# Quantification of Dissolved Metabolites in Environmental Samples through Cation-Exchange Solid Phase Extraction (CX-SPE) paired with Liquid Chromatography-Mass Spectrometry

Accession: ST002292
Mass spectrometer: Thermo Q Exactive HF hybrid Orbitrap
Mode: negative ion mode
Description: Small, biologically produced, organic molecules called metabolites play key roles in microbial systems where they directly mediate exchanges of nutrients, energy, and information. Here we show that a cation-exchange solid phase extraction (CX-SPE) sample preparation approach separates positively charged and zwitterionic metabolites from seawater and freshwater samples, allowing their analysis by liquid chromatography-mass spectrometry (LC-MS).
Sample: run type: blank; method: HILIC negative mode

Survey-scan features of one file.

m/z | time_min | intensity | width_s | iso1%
176.046 | 0.53 | 4.6e4 | 9 | -
240.089 | 0.53 | 4.5e4 | 19 | -
269.116 | 0.53 | 4.4e4 | 14 | -
270.111 | 0.53 | 4.2e4 | 9 | -
162.030 | 0.53 | 4.1e4 | 6 | -
226.073 | 0.53 | 3.9e4 | 14 | -
220.084 | 0.53 | 3.9e4 | 16 | -
179.093 | 0.53 | 3.9e4 | 11 | -
166.093 | 0.53 | 3.8e4 | 4 | -
266.117 | 0.53 | 3.8e4 | 15 | -
200.094 | 0.55 | 1.8e5 | 11 | -
203.093 | 0.55 | 1.1e5 | 9 | -
164.046 | 0.55 | 8.9e4 | 10 | -
218.105 | 0.55 | 6.8e4 | 5 | -
185.045 | 0.55 | 6.3e4 | 84 | -
215.105 | 0.55 | 5.1e4 | 29 | -
215.094 | 0.55 | 4.9e4 | 46 | -
214.109 | 0.55 | 4.7e4 | 19 | -
61.010 | 0.55 | 3.8e4 | 8 | -
91.021 | 0.56 | 1.4e5 | 56 | -
250.145 | 0.58 | 4.0e4 | 32 | -
238.128 | 0.61 | 8.6e4 | 20 | -
123.901 | 0.61 | 7.7e4 | 71 | -
260.130 | 0.61 | 6.7e4 | 33 | -
170.082 | 0.63 | 4.6e4 | 55 | -
110.939 | 0.63 | 3.9e4 | 22 | -
241.072 | 0.64 | 3.8e4 | 7 | -
210.932 | 0.67 | 3.7e4 | 7 | -
249.970 | 0.69 | 1.3e5 | 84 | -
111.008 | 0.69 | 4.3e4 | 39 | -
170.101 | 0.69 | 4.2e4 | 40 | -
61.116 | 0.71 | 1.4e5 | 5 | -
103.039 | 0.71 | 3.9e4 | 14 | -
61.998 | 0.77 | 6.2e4 | 51 | -
131.061 | 0.77 | 3.9e4 | 33 | -
175.098 | 0.80 | 4.9e4 | 5 | -
187.081 | 0.80 | 4.6e4 | 8 | -
170.046 | 0.80 | 4.1e4 | 6 | -
61.116 | 0.81 | 1.7e5 | 7 | -
169.834 | 0.81 | 4.6e4 | 18 | -
257.116 | 0.83 | 5.4e4 | 26 | -
179.093 | 0.83 | 4.3e4 | 34 | -
178.073 | 0.83 | 3.9e4 | 15 | -
172.051 | 0.83 | 3.8e4 | 8 | -
122.035 | 0.86 | 3.0e5 | 20 | -
108.056 | 0.86 | 2.4e5 | 27 | -
76.987 | 0.86 | 1.4e5 | 8 | -
76.003 | 0.86 | 8.7e4 | 8 | -
94.040 | 0.86 | 8.5e4 | 12 | -
94.004 | 0.86 | 6.5e4 | 7 | -
119.036 | 0.86 | 4.0e4 | 7 | -
96.019 | 0.86 | 3.8e4 | 36 | -
147.056 | 0.86 | 3.7e4 | 18 | -
227.251 | 0.89 | 5.9e4 | 8 | -
254.104 | 0.89 | 3.8e4 | 10 | -
223.074 | 0.91 | 6.7e4 | 17 | -
229.084 | 0.91 | 6.1e4 | 11 | -
176.057 | 0.91 | 6.1e4 | 12 | -
176.094 | 0.91 | 4.6e4 | 25 | -
158.054 | 0.91 | 4.0e4 | 19 | -
205.073 | 0.91 | 3.8e4 | 27 | -
164.057 | 0.91 | 3.8e4 | 15 | -
242.105 | 0.92 | 5.6e4 | 14 | -
148.070 | 0.92 | 4.0e4 | 9 | -
269.249 | 0.92 | 3.9e4 | 7 | -
269.116 | 0.92 | 3.9e4 | 6 | -
337.907 | 0.94 | 1.2e5 | 41 | -
212.019 | 0.94 | 6.1e4 | 11 | -
241.085 | 0.96 | 4.7e4 | 34 | -
227.246 | 0.97 | 5.5e4 | 9 | -
144.975 | 0.99 | 6.6e4 | 7 | -
205.050 | 0.99 | 4.1e4 | 67 | -
251.105 | 1.02 | 4.4e4 | 26 | -
61.027 | 1.03 | 6.4e4 | 31 | -
235.122 | 1.05 | 1.1e5 | 84 | -
169.834 | 1.05 | 3.9e4 | 15 | -
198.954 | 1.05 | 3.8e4 | 24 | -
61.002 | 1.06 | 1.6e5 | 8 | -
260.130 | 1.06 | 4.9e4 | 25 | -
170.046 | 1.06 | 4.7e4 | 14 | -
154.947 | 1.08 | 1.1e5 | 62 | -
129.091 | 1.08 | 9.3e4 | 84 | -
378.146 | 1.08 | 5.3e4 | 75 | -
173.957 | 1.08 | 3.7e4 | 27 | -
157.086 | 1.11 | 4.4e4 | 27 | -
122.035 | 1.13 | 3.0e5 | 15 | -
134.071 | 1.13 | 1.5e5 | 14 | -
119.061 | 1.13 | 1.3e5 | 10 | -
142.040 | 1.13 | 1.0e5 | 12 | -
189.089 | 1.13 | 6.0e4 | 30 | -
214.109 | 1.13 | 4.7e4 | 14 | -
97.003 | 1.13 | 4.5e4 | 8 | -
180.077 | 1.13 | 4.3e4 | 15 | -
176.094 | 1.13 | 4.2e4 | 12 | -
160.070 | 1.13 | 4.1e4 | 7 | -
175.098 | 1.13 | 3.7e4 | 9 | -
178.073 | 1.17 | 4.3e4 | 23 | -
147.056 | 1.17 | 4.2e4 | 26 | -
170.072 | 1.17 | 3.8e4 | 8 | -
393.010 | 1.21 | 3.7e4 | 74 | -
227.233 | 1.24 | 5.4e4 | 8 | -
61.116 | 1.30 | 1.5e5 | 10 | -
76.003 | 1.30 | 4.2e4 | 7 | -
265.148 | 1.32 | 1.2e5 | 9 | -
297.154 | 1.35 | 9.2e4 | 40 | -
249.150 | 1.35 | 3.7e4 | 4 | -
298.130 | 1.38 | 2.3e5 | 5 | -
285.208 | 1.38 | 1.5e5 | 8 | -
334.182 | 1.38 | 1.4e5 | 8 | 29
165.040 | 1.38 | 1.1e5 | 14 | -
379.069 | 1.38 | 5.5e4 | 5 | -
167.836 | 1.38 | 4.7e4 | 15 | -
421.170 | 1.38 | 4.5e4 | 38 | -
296.129 | 1.38 | 4.0e4 | 8 | -
323.017 | 1.39 | 1.9e5 | 7 | -
277.145 | 1.39 | 9.7e4 | 8 | -
251.096 | 1.39 | 9.5e4 | 6 | -
336.092 | 1.39 | 6.2e4 | 4 | -
253.083 | 1.39 | 5.9e4 | 4 | -
339.905 | 1.39 | 5.0e4 | 39 | -
420.171 | 1.39 | 4.8e4 | 79 | -
379.138 | 1.39 | 4.5e4 | 11 | -
100.960 | 1.39 | 4.3e4 | 26 | -
68.024 | 1.41 | 7.4e4 | 7 | -
223.074 | 1.41 | 7.0e4 | 9 | -
421.112 | 1.41 | 6.4e4 | 7 | -
182.047 | 1.41 | 6.0e4 | 16 | -
117.020 | 1.41 | 5.7e4 | 7 | -
291.161 | 1.41 | 3.9e4 | 5 | -
227.202 | 1.43 | 3.0e5 | 21 | -
239.129 | 1.43 | 2.2e5 | 7 | -
191.144 | 1.43 | 1.2e5 | 7 | -
168.989 | 1.43 | 1.2e5 | 6 | -
207.139 | 1.43 | 9.0e4 | 8 | -
236.106 | 1.43 | 8.3e4 | 7 | -
309.172 | 1.43 | 8.0e4 | 7 | -
265.159 | 1.43 | 7.0e4 | 8 | -
281.141 | 1.43 | 7.0e4 | 7 | -
169.834 | 1.43 | 4.8e4 | 12 | -
227.990 | 1.44 | 3.3e5 | 7 | -
281.119 | 1.44 | 1.8e5 | 7 | -
195.139 | 1.44 | 1.7e5 | 7 | -
161.046 | 1.44 | 1.2e5 | 13 | -
254.140 | 1.44 | 1.1e5 | 6 | -
283.134 | 1.44 | 1.1e5 | 9 | -
148.062 | 1.44 | 1.0e5 | 9 | -
241.181 | 1.44 | 8.6e4 | 7 | -
231.160 | 1.44 | 7.4e4 | 6 | -
169.061 | 1.44 | 6.3e4 | 7 | -
311.130 | 1.44 | 5.3e4 | 6 | -
252.100 | 1.44 | 5.0e4 | 8 | -
251.129 | 1.44 | 4.6e4 | 4 | -
250.145 | 1.44 | 4.2e4 | 20 | -
255.026 | 1.46 | 2.6e5 | 7 | -
119.060 | 1.46 | 1.5e5 | 15 | -
353.028 | 1.46 | 1.0e5 | 5 | -
134.864 | 1.46 | 5.7e4 | 47 | -
172.051 | 1.46 | 5.1e4 | 8 | -
223.134 | 1.46 | 4.9e4 | 6 | -
122.054 | 1.46 | 4.6e4 | 7 | -
170.046 | 1.46 | 4.3e4 | 10 | -
119.043 | 1.46 | 3.7e4 | 11 | -
89.013 | 1.47 | 1.9e5 | 9 | -
237.092 | 1.47 | 1.5e5 | 8 | -
219.139 | 1.47 | 1.4e5 | 8 | -
225.150 | 1.47 | 1.4e5 | 9 | -
211.036 | 1.47 | 1.4e5 | 7 | -
224.093 | 1.47 | 1.1e5 | 7 | -
221.154 | 1.47 | 1.1e5 | 10 | -
315.070 | 1.47 | 9.3e4 | 6 | -
117.045 | 1.47 | 7.9e4 | 8 | -
110.043 | 1.47 | 7.8e4 | 13 | -
301.145 | 1.47 | 7.4e4 | 7 | -
289.055 | 1.47 | 6.7e4 | 4 | -
297.114 | 1.47 | 6.6e4 | 7 | -
271.134 | 1.47 | 6.2e4 | 5 | -
132.020 | 1.47 | 5.3e4 | 7 | -
195.067 | 1.47 | 4.7e4 | 8 | -
211.063 | 1.47 | 4.2e4 | 9 | -
119.048 | 1.47 | 4.1e4 | 14 | -
303.124 | 1.47 | 4.0e4 | 7 | -
122.035 | 1.49 | 3.2e5 | 15 | -
278.119 | 1.49 | 2.3e5 | 7 | -
165.078 | 1.49 | 8.6e4 | 13 | -
325.145 | 1.49 | 8.3e4 | 7 | -
208.934 | 1.49 | 8.1e4 | 36 | -
211.170 | 1.49 | 6.7e4 | 6 | -
233.155 | 1.49 | 6.4e4 | 29 | -
299.129 | 1.49 | 6.0e4 | 5 | -
143.071 | 1.49 | 6.0e4 | 19 | -
131.061 | 1.49 | 5.3e4 | 9 | -
279.103 | 1.50 | 1.2e5 | 5 | -
257.140 | 1.50 | 8.1e4 | 7 | -
287.129 | 1.50 | 7.5e4 | 6 | -
196.025 | 1.50 | 6.7e4 | 7 | -
313.145 | 1.50 | 4.0e4 | 7 | -
267.103 | 1.52 | 1.1e5 | 6 | -
133.065 | 1.52 | 1.0e5 | 7 | -
279.123 | 1.52 | 9.5e4 | 6 | -
229.181 | 1.52 | 9.0e4 | 4 | -
